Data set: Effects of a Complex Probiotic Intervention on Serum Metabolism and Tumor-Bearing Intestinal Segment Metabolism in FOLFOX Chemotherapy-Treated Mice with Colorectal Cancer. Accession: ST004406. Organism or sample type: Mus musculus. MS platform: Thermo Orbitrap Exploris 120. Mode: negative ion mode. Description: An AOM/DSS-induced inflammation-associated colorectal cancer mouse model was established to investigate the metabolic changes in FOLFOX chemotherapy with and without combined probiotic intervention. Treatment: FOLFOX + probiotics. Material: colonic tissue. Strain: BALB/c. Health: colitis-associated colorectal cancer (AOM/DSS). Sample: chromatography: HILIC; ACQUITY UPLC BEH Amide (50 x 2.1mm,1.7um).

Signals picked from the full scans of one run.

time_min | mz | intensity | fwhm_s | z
0.66 | 383.242 | 5.5e5 | 5 | -
0.66 | 256.076 | 3.8e5 | 7 | -
0.66 | 966.582 | 2.2e5 | 8 | -
0.66 | 888.520 | 1.8e5 | 4 | -
0.66 | 88.064 | 1.4e5 | 3 | -
0.67 | 287.087 | 1.2e6 | 4 | -
0.67 | 290.061 | 1.1e6 | 4 | -
0.67 | 157.086 | 7.7e5 | 7 | -
0.67 | 933.584 | 7.1e5 | 9 | -
0.67 | 905.548 | 6.7e5 | 7 | -
0.67 | 119.036 | 5.1e5 | 3 | -
0.67 | 251.014 | 4.4e5 | 13 | -
0.67 | 934.568 | 4.3e5 | 9 | -
0.67 | 263.042 | 2.8e5 | 4 | -
0.67 | 908.558 | 1.8e5 | 4 | -
0.68 | 819.548 | 1.5e6 | 11 | 1
0.68 | 793.533 | 5.4e5 | 8 | -
0.68 | 370.076 | 4.9e5 | 6 | -
0.68 | 795.545 | 4.9e5 | 8 | 1
0.68 | 133.050 | 3.9e5 | 7 | -
0.68 | 350.144 | 3.3e5 | 5 | -
0.68 | 907.570 | 2.8e5 | 11 | -
0.68 | 277.019 | 1.7e5 | 9 | -
0.70 | 225.112 | 1.5e6 | 5 | 1
0.70 | 511.302 | 1.4e6 | 9 | 1
0.70 | 187.133 | 8.1e5 | 6 | -
0.70 | 294.045 | 4.2e5 | 7 | -
0.70 | 315.082 | 4.1e5 | 3 | -
0.70 | 688.489 | 3.6e5 | 7 | 1
0.70 | 439.231 | 3.6e5 | 3 | -
0.70 | 778.556 | 3.4e5 | 6 | 1
0.70 | 494.272 | 2.8e5 | 9 | -
0.70 | 700.330 | 2.8e5 | 5 | -
0.70 | 318.129 | 2.6e5 | 5 | -
0.70 | 163.112 | 2.6e5 | 5 | -
0.70 | 311.167 | 2.5e5 | 27 | -
0.70 | 152.986 | 2.5e5 | 5 | -
0.70 | 302.061 | 2.1e5 | 6 | -
0.70 | 269.247 | 2.1e5 | 17 | -
0.70 | 411.273 | 1.9e5 | 4 | -
0.70 | 518.273 | 1.9e5 | 8 | -
0.70 | 496.272 | 1.5e5 | 11 | -
0.70 | 103.035 | 1.5e5 | 5 | -
0.71 | 151.060 | 1.6e6 | 5 | -
0.71 | 161.081 | 9.5e5 | 8 | -
0.71 | 472.289 | 5.5e5 | 7 | -
0.71 | 381.124 | 5.5e5 | 5 | -
0.71 | 367.097 | 5.1e5 | 3 | -
0.71 | 123.978 | 4.7e5 | 40 | -
0.71 | 322.113 | 4.5e5 | 7 | -
0.71 | 846.575 | 4.1e5 | 8 | -
0.71 | 132.074 | 3.9e5 | 14 | -
0.71 | 470.273 | 2.8e5 | 6 | -
0.71 | 446.274 | 2.3e5 | 6 | -
0.71 | 698.313 | 2.1e5 | 4 | -
0.71 | 323.097 | 2.0e5 | 4 | -
0.71 | 898.575 | 1.8e5 | 8 | -
0.71 | 371.060 | 1.8e5 | 5 | -
0.71 | 332.266 | 1.7e5 | 6 | -
0.71 | 380.045 | 1.7e5 | 7 | -
0.71 | 229.012 | 1.7e5 | 9 | -
0.71 | 279.079 | 1.7e5 | 5 | -
0.71 | 190.044 | 1.6e5 | 10 | -
0.72 | 543.240 | 6.2e5 | 9 | -
0.72 | 293.050 | 5.6e5 | 6 | -
0.72 | 91.055 | 5.0e5 | 7 | -
0.72 | 416.154 | 4.2e5 | 6 | -
0.72 | 701.311 | 3.9e5 | 9 | -
0.72 | 341.010 | 3.2e5 | 10 | -
0.72 | 260.040 | 3.0e5 | 6 | -
0.72 | 794.537 | 2.7e5 | 9 | -
0.72 | 338.053 | 2.4e5 | 12 | -
0.72 | 175.984 | 2.2e5 | 27 | -
0.72 | 399.128 | 2.0e5 | 4 | -
0.72 | 484.217 | 2.0e5 | 8 | -
0.73 | 205.028 | 1.5e6 | 25 | -
0.73 | 118.014 | 1.3e6 | 21 | -
0.73 | 268.030 | 1.1e6 | 19 | -
0.73 | 172.024 | 9.4e5 | 10 | -
0.73 | 433.217 | 9.2e5 | 4 | -
0.73 | 947.597 | 7.5e5 | 8 | 1
0.73 | 764.547 | 6.8e5 | 5 | -
0.73 | 949.610 | 6.7e5 | 8 | 1
0.73 | 699.295 | 3.8e5 | 7 | -
0.73 | 297.065 | 3.7e5 | 4 | -
0.73 | 434.201 | 3.5e5 | 3 | -
0.73 | 908.544 | 2.8e5 | 7 | -
0.73 | 923.595 | 2.6e5 | 7 | 1
0.73 | 971.596 | 2.5e5 | 9 | -
0.73 | 401.082 | 2.5e5 | 6 | -
0.73 | 921.580 | 2.3e5 | 7 | 1
0.73 | 417.138 | 2.1e5 | 6 | -
0.73 | 973.611 | 2.0e5 | 9 | -
0.73 | 140.009 | 2.0e5 | 5 | -
0.73 | 990.587 | 1.9e5 | 12 | -
0.73 | 975.626 | 1.9e5 | 9 | 1
0.73 | 251.059 | 1.7e5 | 7 | -
0.73 | 281.039 | 1.6e5 | 7 | -
0.73 | 74.024 | 1.6e5 | 20 | -
0.74 | 261.051 | 7.8e5 | 4 | -
